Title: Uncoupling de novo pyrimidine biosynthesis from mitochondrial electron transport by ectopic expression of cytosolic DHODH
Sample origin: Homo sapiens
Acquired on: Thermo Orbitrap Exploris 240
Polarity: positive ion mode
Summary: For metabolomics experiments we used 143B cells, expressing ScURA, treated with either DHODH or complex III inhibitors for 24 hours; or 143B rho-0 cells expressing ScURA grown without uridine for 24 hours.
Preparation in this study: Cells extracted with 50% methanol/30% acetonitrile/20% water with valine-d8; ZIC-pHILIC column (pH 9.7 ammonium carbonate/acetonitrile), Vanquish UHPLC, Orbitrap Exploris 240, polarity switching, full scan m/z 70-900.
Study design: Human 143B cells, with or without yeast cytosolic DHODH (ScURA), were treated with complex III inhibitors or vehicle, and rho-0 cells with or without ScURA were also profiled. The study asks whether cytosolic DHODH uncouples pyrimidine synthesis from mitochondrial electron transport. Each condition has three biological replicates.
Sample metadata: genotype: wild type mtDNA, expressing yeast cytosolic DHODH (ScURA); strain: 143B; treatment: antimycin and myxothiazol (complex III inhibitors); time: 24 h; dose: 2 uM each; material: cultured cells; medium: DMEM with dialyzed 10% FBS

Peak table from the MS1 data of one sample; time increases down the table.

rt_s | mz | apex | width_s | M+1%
421 | 253.216 | 7.8e4 | 27 | -
421 | 565.165 | 7.5e4 | 6 | -
421 | 224.149 | 7.3e4 | 94 | -
421 | 258.168 | 6.3e4 | 6 | -
421 | 76.039 | 6.3e4 | 31 | -
421 | 245.150 | 6.2e4 | 11 | -
421 | 185.117 | 6.0e4 | 63 | -
422 | 74.096 | 4.4e5 | 68 | -
422 | 260.172 | 1.6e5 | 6 | -
422 | 284.197 | 1.5e5 | 6 | -
422 | 589.199 | 1.4e5 | 6 | -
422 | 832.116 | 1.2e5 | 9 | -
422 | 407.136 | 9.5e4 | 12 | -
423 | 810.134 | 4.0e5 | 10 | 31
423 | 168.077 | 1.6e5 | 9 | -
423 | 172.133 | 6.2e4 | 8 | -
424 | 263.074 | 2.7e5 | 11 | -
424 | 216.067 | 2.5e5 | 6 | -
424 | 429.172 | 1.4e5 | 6 | -
424 | 228.196 | 1.0e5 | 11 | -
424 | 146.081 | 8.6e4 | 22 | -
424 | 255.232 | 8.5e4 | 10 | -
424 | 617.220 | 7.7e4 | 4 | -
424 | 316.285 | 6.5e4 | 18 | -
425 | 250.051 | 9.0e5 | 13 | 12
425 | 406.132 | 6.9e5 | 12 | -
425 | 105.074 | 2.4e5 | 28 | -
425 | 250.086 | 1.3e5 | 6 | -
425 | 258.132 | 1.2e5 | 8 | -
425 | 258.089 | 1.2e5 | 8 | -
425 | 220.935 | 1.1e5 | 15 | -
425 | 400.244 | 8.0e4 | 33 | -
425 | 230.079 | 7.3e4 | 6 | -
425 | 235.077 | 6.9e4 | 6 | -
425 | 158.081 | 6.2e4 | 13 | -
425 | 289.238 | 6.0e4 | 8 | -
425 | 233.113 | 2.9e5 | 9 | -
425 | 401.215 | 2.6e5 | 9 | -
425 | 261.121 | 2.4e5 | 10 | -
425 | 445.165 | 2.4e5 | 20 | -
425 | 193.095 | 1.8e5 | 17 | -
425 | 166.107 | 1.8e5 | 83 | -
425 | 405.190 | 1.6e5 | 10 | -
425 | 297.243 | 1.4e5 | 89 | -
425 | 399.188 | 1.1e5 | 6 | -
425 | 199.169 | 9.3e4 | 35 | -
425 | 283.190 | 8.2e4 | 21 | -
425 | 211.962 | 8.0e4 | 8 | -
425 | 174.087 | 8.0e4 | 7 | -
425 | 342.166 | 7.6e4 | 5 | -
425 | 470.202 | 7.2e4 | 6 | -
426 | 194.118 | 3.9e5 | 38 | -
426 | 213.095 | 2.0e5 | 16 | -
426 | 284.135 | 1.3e5 | 22 | -
426 | 149.081 | 7.7e4 | 11 | -
426 | 423.183 | 7.4e4 | 8 | -
426 | 156.991 | 7.1e4 | 9 | -
426 | 119.070 | 6.7e4 | 12 | -
426 | 394.316 | 6.4e4 | 41 | -
427 | 194.102 | 9.6e5 | 29 | -
427 | 176.092 | 4.1e5 | 16 | -
427 | 120.070 | 2.7e5 | 11 | -
427 | 396.129 | 1.9e5 | 9 | -
427 | 208.061 | 1.7e5 | 5 | -
427 | 415.002 | 1.5e5 | 7 | -
427 | 311.160 | 9.3e4 | 4 | -
427 | 204.123 | 7.5e4 | 21 | -
427 | 120.074 | 6.7e4 | 4 | -
428 | 164.029 | 4.1e5 | 8 | -
428 | 365.106 | 3.1e5 | 14 | -
428 | 358.197 | 2.7e5 | 10 | -
428 | 332.147 | 2.5e5 | 8 | -
428 | 528.113 | 2.0e5 | 8 | -
428 | 405.144 | 1.9e5 | 20 | -
428 | 458.236 | 1.7e5 | 16 | -
428 | 120.047 | 1.5e5 | 9 | -
428 | 163.071 | 1.4e5 | 10 | -
428 | 120.060 | 1.4e5 | 11 | -
428 | 253.013 | 1.2e5 | 6 | -
428 | 385.154 | 1.2e5 | 9 | -
428 | 458.066 | 1.1e5 | 7 | -
428 | 281.030 | 1.1e5 | 5 | -
428 | 330.097 | 9.7e4 | 7 | -
428 | 70.023 | 6.5e4 | 10 | -
429 | 436.084 | 7.5e5 | 7 | -
429 | 247.140 | 3.5e5 | 12 | -
429 | 251.017 | 3.2e5 | 6 | -
429 | 208.061 | 2.7e5 | 4 | -
429 | 226.180 | 2.6e5 | 27 | -
429 | 552.147 | 2.3e5 | 9 | -
429 | 214.012 | 2.1e5 | 11 | -
429 | 421.132 | 1.9e5 | 9 | -
429 | 380.151 | 1.8e5 | 6 | -
429 | 298.097 | 1.6e5 | 33 | -
429 | 611.062 | 1.5e5 | 5 | -
429 | 122.081 | 1.4e5 | 26 | -
429 | 259.123 | 1.3e5 | 7 | -
429 | 371.316 | 1.2e5 | 28 | -
429 | 530.109 | 9.4e4 | 5 | -
429 | 361.208 | 8.9e4 | 9 | -
430 | 414.102 | 1.0e6 | 8 | 11
430 | 574.129 | 3.9e5 | 9 | 16
430 | 391.102 | 2.8e5 | 12 | -
430 | 295.043 | 2.3e5 | 7 | -
430 | 308.280 | 2.2e5 | 96 | -
430 | 438.079 | 2.1e5 | 9 | -
430 | 240.144 | 2.0e5 | 6 | -
430 | 317.026 | 2.0e5 | 8 | -
430 | 506.132 | 1.6e5 | 7 | -
430 | 206.991 | 1.5e5 | 7 | -
430 | 89.060 | 1.4e5 | 13 | -
430 | 172.986 | 1.3e5 | 10 | -
430 | 366.133 | 1.3e5 | 7 | -
430 | 198.043 | 1.3e5 | 13 | -
430 | 356.192 | 1.1e5 | 10 | -
430 | 128.071 | 1.1e5 | 38 | -
430 | 142.047 | 1.1e5 | 6 | -
430 | 257.895 | 1.0e5 | 8 | -
430 | 139.988 | 1.0e5 | 4 | -
430 | 390.106 | 1.0e5 | 8 | -
430 | 201.112 | 1.0e5 | 8 | -
430 | 251.201 | 9.2e4 | 21 | -
430 | 133.086 | 9.1e4 | 16 | -
430 | 462.182 | 8.8e4 | 19 | -
430 | 64.778 | 8.3e4 | 16 | -
430 | 331.202 | 7.3e4 | 8 | -
430 | 227.103 | 6.7e4 | 14 | -
431 | 258.097 | 7.8e5 | 15 | -
431 | 121.063 | 5.2e5 | 9 | -
431 | 233.063 | 2.0e5 | 12 | -
431 | 312.165 | 1.5e5 | 6 | -
431 | 100.112 | 1.4e5 | 21 | -
431 | 216.008 | 1.3e5 | 7 | -
431 | 64.778 | 1.2e5 | 11 | -
431 | 400.051 | 1.2e5 | 18 | -
431 | 297.039 | 1.2e5 | 5 | -
431 | 125.071 | 1.2e5 | 9 | -
431 | 231.098 | 1.1e5 | 7 | -
431 | 161.092 | 9.6e4 | 8 | -
431 | 239.200 | 9.5e4 | 23 | -
431 | 415.115 | 9.0e4 | 12 | -
431 | 308.115 | 8.7e4 | 6 | -
431 | 589.080 | 8.5e4 | 5 | -
431 | 282.155 | 8.4e4 | 22 | -
431 | 236.081 | 6.3e4 | 12 | -
432 | 258.121 | 9.6e5 | 14 | -
432 | 280.082 | 2.3e5 | 9 | -
432 | 71.073 | 1.8e5 | 9 | -
432 | 98.060 | 1.3e5 | 13 | -
432 | 252.144 | 1.2e5 | 35 | -
432 | 193.134 | 9.4e4 | 32 | -
432 | 224.113 | 9.1e4 | 49 | -
432 | 197.154 | 8.6e4 | 20 | -
432 | 378.069 | 7.7e4 | 14 | -
432 | 549.139 | 7.2e4 | 14 | -
432 | 202.107 | 6.8e4 | 16 | -
433 | 120.069 | 6.6e5 | 11 | -
433 | 277.084 | 2.9e5 | 13 | -
433 | 430.230 | 2.5e5 | 15 | -
433 | 120.070 | 2.3e5 | 10 | -
433 | 226.928 | 2.3e5 | 7 | -
433 | 433.088 | 2.0e5 | 11 | -
433 | 468.141 | 1.6e5 | 12 | -
433 | 120.072 | 1.4e5 | 10 | -
433 | 120.058 | 1.2e5 | 9 | -
433 | 488.178 | 1.2e5 | 10 | -
433 | 70.023 | 1.1e5 | 8 | -
433 | 220.118 | 1.0e5 | 8 | -
433 | 245.080 | 9.7e4 | 9 | -
433 | 60.081 | 8.7e4 | 18 | -
433 | 76.039 | 8.6e4 | 19 | -
434 | 184.073 | 9.3e5 | 17 | -
434 | 195.123 | 8.9e5 | 19 | -
434 | 469.198 | 7.5e5 | 11 | 22
434 | 427.089 | 3.6e5 | 7 | -
434 | 284.107 | 1.4e5 | 13 | -
434 | 281.089 | 1.3e5 | 12 | -
434 | 86.096 | 1.3e5 | 9 | -
434 | 215.094 | 1.2e5 | 10 | -
434 | 169.986 | 9.9e4 | 8 | -
434 | 71.073 | 9.1e4 | 7 | -
434 | 214.102 | 6.8e4 | 16 | -
435 | 125.000 | 5.5e5 | 15 | -
435 | 221.019 | 5.4e5 | 8 | -
435 | 126.022 | 4.6e5 | 9 | -
435 | 64.527 | 3.5e5 | 13 | -
435 | 280.082 | 2.3e5 | 10 | -
435 | 405.107 | 2.1e5 | 9 | -
435 | 124.999 | 2.1e5 | 14 | -
435 | 219.134 | 1.9e5 | 7 | -
435 | 269.094 | 1.7e5 | 7 | -
435 | 362.084 | 1.5e5 | 18 | -
435 | 514.188 | 1.4e5 | 6 | -
435 | 530.122 | 1.3e5 | 4 | -
435 | 663.235 | 1.3e5 | 12 | -
435 | 553.170 | 1.2e5 | 9 | -
435 | 335.279 | 1.2e5 | 25 | -
435 | 112.087 | 1.2e5 | 31 | -
435 | 267.144 | 1.1e5 | 16 | -
435 | 526.198 | 1.1e5 | 7 | -
435 | 580.086 | 1.1e5 | 5 | -
435 | 86.097 | 1.1e5 | 10 | -
435 | 301.000 | 1.0e5 | 8 | -
435 | 364.703 | 9.3e4 | 12 | -
435 | 662.210 | 8.4e4 | 6 | -
435 | 181.122 | 8.4e4 | 16 | -
435 | 460.241 | 8.3e4 | 14 | -
436 | 446.159 | 3.2e5 | 13 | -
436 | 375.199 | 2.4e5 | 10 | -
436 | 456.056 | 2.0e5 | 13 | -
436 | 225.196 | 1.8e5 | 20 | -
436 | 98.985 | 1.5e5 | 11 | -
436 | 191.111 | 1.5e5 | 32 | -
436 | 397.647 | 1.2e5 | 4 | -
436 | 281.090 | 1.1e5 | 7 | -
436 | 257.889 | 1.1e5 | 11 | -
436 | 209.139 | 1.0e5 | 9 | -
436 | 507.154 | 1.0e5 | 6 | -
436 | 237.185 | 9.3e4 | 13 | -
436 | 258.330 | 9.0e4 | 6 | -
437 | 258.124 | 7.6e5 | 6 | -
437 | 258.094 | 6.2e5 | 10 | -
437 | 129.066 | 4.2e5 | 5 | -
437 | 298.064 | 2.4e5 | 9 | -
437 | 297.070 | 2.2e5 | 8 | -
437 | 106.086 | 1.7e5 | 12 | -
437 | 267.196 | 1.3e5 | 6 | -
437 | 98.984 | 1.3e5 | 15 | -
437 | 394.317 | 1.1e5 | 7 | -
438 | 224.165 | 3.9e5 | 33 | 17
438 | 389.180 | 1.9e5 | 7 | -
438 | 88.076 | 1.8e5 | 34 | -
438 | 258.135 | 1.7e5 | 8 | -
438 | 291.119 | 1.5e5 | 8 | -
438 | 314.269 | 1.1e5 | 18 | -
438 | 183.102 | 1.1e5 | 35 | -
438 | 172.116 | 3.3e5 | 28 | -
438 | 258.054 | 2.9e5 | 9 | -
438 | 306.181 | 2.7e5 | 15 | -
438 | 192.040 | 2.3e5 | 9 | -
438 | 329.005 | 2.0e5 | 57 | -
438 | 427.161 | 2.0e5 | 8 | -
438 | 196.126 | 1.3e5 | 38 | -
438 | 126.137 | 9.5e4 | 10 | -
438 | 102.128 | 9.1e4 | 13 | -
438 | 331.111 | 8.7e4 | 6 | -
438 | 156.981 | 8.4e4 | 31 | -
438 | 103.087 | 8.2e4 | 15 | -
439 | 190.082 | 8.2e4 | 7 | -
439 | 99.055 | 7.4e4 | 16 | -
440 | 383.116 | 2.7e5 | 8 | -
440 | 148.043 | 2.6e5 | 11 | -
440 | 370.053 | 1.3e5 | 7 | -
440 | 317.193 | 1.2e5 | 11 | -
440 | 238.564 | 1.2e5 | 12 | -
440 | 166.086 | 1.0e5 | 20 | -
440 | 269.248 | 8.3e4 | 12 | -
440 | 410.041 | 6.7e4 | 5 | -
441 | 169.058 | 7.1e5 | 4 | -
441 | 176.092 | 4.8e5 | 8 | -
441 | 133.074 | 4.1e5 | 10 | -
441 | 212.064 | 2.1e5 | 6 | -
441 | 252.078 | 1.7e5 | 10 | -
441 | 343.165 | 1.3e5 | 10 | -
441 | 245.107 | 1.1e5 | 13 | -
441 | 314.218 | 9.4e4 | 9 | -
441 | 195.106 | 8.7e4 | 10 | -
441 | 193.611 | 8.0e4 | 7 | -
441 | 198.097 | 7.2e4 | 7 | -
441 | 73.028 | 7.0e4 | 9 | -
441 | 253.180 | 6.3e4 | 8 | -
441 | 127.087 | 6.1e4 | 12 | -
441 | 356.192 | 5.9e4 | 8 | -
442 | 230.096 | 7.8e5 | 10 | -
442 | 335.095 | 6.0e5 | 8 | -
442 | 284.080 | 5.1e5 | 11 | -
442 | 261.121 | 1.7e5 | 7 | -
442 | 306.062 | 1.7e5 | 13 | -
442 | 311.124 | 1.6e5 | 8 | -
442 | 328.187 | 1.5e5 | 8 | -
442 | 146.081 | 1.1e5 | 18 | -
442 | 91.052 | 1.1e5 | 8 | -
442 | 251.069 | 9.7e4 | 7 | -
442 | 98.060 | 8.1e4 | 11 | -
442 | 330.140 | 8.0e4 | 7 | -
442 | 253.216 | 8.0e4 | 16 | -
442 | 263.074 | 7.9e4 | 4 | -
442 | 684.204 | 7.1e4 | 10 | 47
442 | 432.171 | 7.1e4 | 6 | -
442 | 221.007 | 6.8e4 | 7 | -
442 | 227.103 | 6.4e4 | 10 | -
443 | 86.060 | 3.7e5 | 29 | -
443 | 132.080 | 2.9e5 | 6 | -
443 | 688.116 | 1.8e5 | 11 | 32
443 | 212.102 | 1.5e5 | 9 | -
443 | 132.072 | 1.1e5 | 6 | -
443 | 255.232 | 9.1e4 | 12 | -
443 | 279.159 | 7.6e4 | 11 | -
443 | 316.285 | 6.7e4 | 8 | -
444 | 675.108 | 1.5e5 | 6 | -
444 | 212.089 | 1.3e5 | 8 | -
444 | 228.196 | 1.0e5 | 15 | -
444 | 212.053 | 7.1e4 | 8 | -
444 | 185.117 | 6.1e4 | 12 | -
445 | 405.209 | 8.3e5 | 10 | 17
445 | 83.060 | 2.3e5 | 10 | -
445 | 708.081 | 1.8e5 | 9 | -
445 | 436.150 | 1.5e5 | 11 | -
445 | 469.071 | 9.8e4 | 7 | -
445 | 201.112 | 7.2e4 | 8 | -
445 | 875.205 | 6.5e4 | 6 | -
445 | 307.185 | 6.4e4 | 6 | -
445 | 194.154 | 6.1e4 | 8 | -
445 | 102.091 | 6.1e4 | 14 | -
445 | 177.095 | 6.0e4 | 8 | -
446 | 251.124 | 9.3e5 | 9 | 10
446 | 666.134 | 8.3e5 | 12 | 32
446 | 235.634 | 2.9e5 | 8 | -
446 | 132.081 | 1.2e5 | 10 | -
446 | 89.107 | 8.4e4 | 30 | -
446 | 289.049 | 6.8e4 | 6 | -
446 | 189.123 | 6.2e4 | 6 | -
447 | 148.073 | 9.8e5 | 4 | -
447 | 352.055 | 1.9e5 | 11 | -
447 | 587.176 | 1.4e5 | 12 | -
447 | 97.991 | 7.0e4 | 10 | -
448 | 346.047 | 4.1e5 | 31 | 14
448 | 340.154 | 3.3e5 | 15 | -
448 | 541.161 | 2.8e5 | 11 | -
448 | 659.139 | 2.2e5 | 6 | -
448 | 191.040 | 2.2e5 | 8 | -
448 | 520.183 | 1.4e5 | 8 | -
448 | 158.165 | 9.0e4 | 30 | -
448 | 391.285 | 7.7e4 | 11 | -
449 | 185.032 | 2.7e5 | 11 | -
449 | 498.124 | 2.1e5 | 6 | -
449 | 470.261 | 1.1e5 | 15 | -
449 | 213.148 | 8.4e4 | 9 | -
449 | 110.027 | 6.4e4 | 6 | -
450 | 147.051 | 2.4e5 | 6 | -
450 | 275.135 | 1.2e5 | 6 | -
450 | 638.160 | 1.2e5 | 4 | -
450 | 289.237 | 1.0e5 | 15 | -
450 | 133.086 | 6.9e4 | 9 | -
450 | 267.232 | 6.2e4 | 6 | -
451 | 396.332 | 1.7e5 | 15 | -
451 | 388.254 | 1.3e5 | 6 | -
451 | 267.144 | 1.1e5 | 12 | -
451 | 177.033 | 8.1e4 | 6 | -
451 | 152.032 | 3.1e5 | 19 | -
451 | 371.048 | 1.4e5 | 13 | -
451 | 377.203 | 1.1e5 | 12 | -
451 | 337.110 | 9.4e4 | 7 | -
451 | 832.168 | 8.9e4 | 6 | -
452 | 151.048 | 3.4e5 | 18 | -
452 | 294.149 | 1.7e5 | 14 | -
452 | 298.186 | 1.6e5 | 7 | -
452 | 132.056 | 1.1e5 | 6 | -
452 | 77.023 | 8.9e4 | 9 | -
453 | 315.128 | 3.7e5 | 9 | -
453 | 312.165 | 1.4e5 | 32 | -
453 | 172.060 | 1.4e5 | 8 | -
453 | 282.155 | 1.2e5 | 24 | -
453 | 532.062 | 8.3e4 | 4 | -
453 | 240.152 | 8.1e4 | 13 | -
454 | 147.086 | 6.9e5 | 5 | -
454 | 130.055 | 5.4e5 | 4 | -
454 | 497.130 | 2.8e5 | 7 | -
455 | 348.070 | 8.3e5 | 14 | 20
455 | 349.065 | 7.7e5 | 7 | -
455 | 244.023 | 3.9e5 | 10 | -
455 | 477.162 | 1.6e5 | 9 | -
455 | 75.032 | 1.4e5 | 16 | -
456 | 495.135 | 6.9e5 | 8 | -
456 | 585.284 | 2.8e5 | 8 | -
456 | 246.018 | 1.8e5 | 11 | -
456 | 667.124 | 1.6e5 | 10 | -
456 | 80.050 | 1.4e5 | 19 | -
456 | 85.052 | 1.1e5 | 12 | -
457 | 687.102 | 1.5e5 | 5 | -
457 | 199.180 | 1.4e5 | 16 | -
457 | 85.028 | 1.4e5 | 11 | -
457 | 251.185 | 9.4e4 | 8 | -
458 | 171.076 | 8.6e5 | 13 | -
458 | 351.061 | 2.9e5 | 9 | -
458 | 510.080 | 2.2e5 | 13 | -
458 | 291.253 | 2.1e5 | 15 | -
458 | 175.096 | 2.1e5 | 104 | -
459 | 131.047 | 6.7e5 | 12 | -
459 | 73.791 | 5.6e5 | 11 | -
459 | 147.058 | 5.1e5 | 7 | -
459 | 147.102 | 4.7e5 | 10 | -
459 | 225.054 | 3.2e5 | 9 | -
459 | 100.112 | 1.3e5 | 26 | -
459 | 512.076 | 1.2e5 | 6 | -
459 | 73.902 | 1.2e5 | 13 | -
459 | 360.160 | 9.9e4 | 9 | -
460 | 147.084 | 9.5e5 | 11 | -
460 | 102.074 | 3.4e5 | 13 | -
460 | 542.069 | 2.3e5 | 14 | -
